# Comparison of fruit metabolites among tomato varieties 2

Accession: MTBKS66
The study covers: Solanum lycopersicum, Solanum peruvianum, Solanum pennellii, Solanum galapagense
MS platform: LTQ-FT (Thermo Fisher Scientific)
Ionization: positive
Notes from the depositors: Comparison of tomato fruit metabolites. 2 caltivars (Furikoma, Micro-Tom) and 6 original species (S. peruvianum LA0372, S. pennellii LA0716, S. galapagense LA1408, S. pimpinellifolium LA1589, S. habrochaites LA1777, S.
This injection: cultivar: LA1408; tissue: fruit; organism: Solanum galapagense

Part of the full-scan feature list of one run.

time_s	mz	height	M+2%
1175	644.825	8.5e4	-
1185	235.181	3.2e5	-
1185	339.109	1.5e5	-
1187	534.786	2.4e6	-
1187	612.414	1.6e6	-
1187	543.299	1.1e6	-
1187	1068.572	1.0e6	-
1187	594.405	4.8e5	-
1187	619.213	1.0e5	-
1189	727.214	7.7e5	-
1191	235.181	3.2e5	-
1191	473.203	1.4e5	-
1193	525.779	2.3e5	-
1193	1050.556	1.1e5	-
1193	595.406	8.2e4	-
1195	554.782	6.9e5	-
1195	652.408	5.4e5	-
1195	1108.561	4.2e5	-
1198	599.198	2.0e6	5
1198	599.186	2.6e5	-
1199	235.181	3.4e5	-
1199	610.397	2.1e5	-
1201	533.776	3.1e5	-
1203	563.788	1.1e5	-
1206	611.161	7.5e6	5
1206	611.150	1.1e6	5
1206	1221.335	2.7e5	-
1208	1050.559	5.8e5	16
1208	525.780	4.7e5	-
1208	830.864	8.5e4	-
1210	594.403	1.9e5	-
1213	1034.559	1.7e5	19
1213	435.130	1.0e5	-
1218	378.036	3.7e5	-
1218	810.919	1.7e5	-
1222	1030.525	8.3e4	-
1226	610.286	1.2e5	-
1228	811.421	8.1e4	-
1232	1050.552	8.3e4	-
1234	517.782	1.0e6	-
1234	578.407	9.1e5	-
1234	1052.571	6.7e5	14
1234	526.295	3.7e5	-
1234	235.181	3.5e5	-
1234	561.773	1.4e5	-
1234	517.773	1.3e5	-
1236	666.389	1.1e5	-
1238	1032.546	7.8e5	-
1238	576.392	1.8e5	-
1238	516.774	1.4e5	-
1239	554.783	4.9e5	-
1239	652.409	3.8e5	-
1239	1108.566	3.7e5	-
1239	563.296	9.1e4	-
1241	457.157	3.0e5	-
1241	619.212	8.8e4	-
1243	555.790	2.0e6	-
1243	636.414	1.0e6	-
1243	1110.582	8.3e5	16
1243	564.305	7.7e5	-
1243	654.426	4.6e5	-
1243	555.781	3.5e5	-
1243	474.361	1.1e5	-
1243	474.765	9.6e4	-
1243	546.786	9.2e4	-
1245	535.205	1.1e5	-
1249	378.035	3.8e5	-
1251	497.114	4.4e5	-
1251	515.125	3.9e5	-
1251	235.181	3.3e5	-
1251	745.168	3.1e5	-
1251	718.278	1.7e5	-
1251	368.156	1.7e5	-
1251	351.129	1.1e5	-
1251	599.183	8.1e4	-
1253	381.176	2.3e5	-
1255	376.039	3.9e5	-
1257	235.181	3.7e5	-
1257	1357.632	1.9e5	-
1261	1375.645	2.5e5	30
1261	679.318	2.1e5	-
1261	901.481	1.6e5	-
1261	739.428	1.1e5	-
1261	380.033	1.1e5	-
1261	595.385	9.0e4	-
1261	457.156	8.1e4	-
1263	841.352	3.4e5	10
1265	595.167	6.2e5	-
1265	595.156	9.1e4	-
1267	1359.648	3.6e5	27
1267	903.498	1.3e5	-
1267	857.272	1.0e5	-
1267	1359.586	8.3e4	29
1272	1048.536	1.7e5	-
1272	511.312	1.2e5	-
1275	1046.555	5.7e5	-
1275	235.181	3.5e5	-
1275	590.406	2.1e5	-
1275	523.781	2.1e5	-
1281	1044.539	1.2e5	-
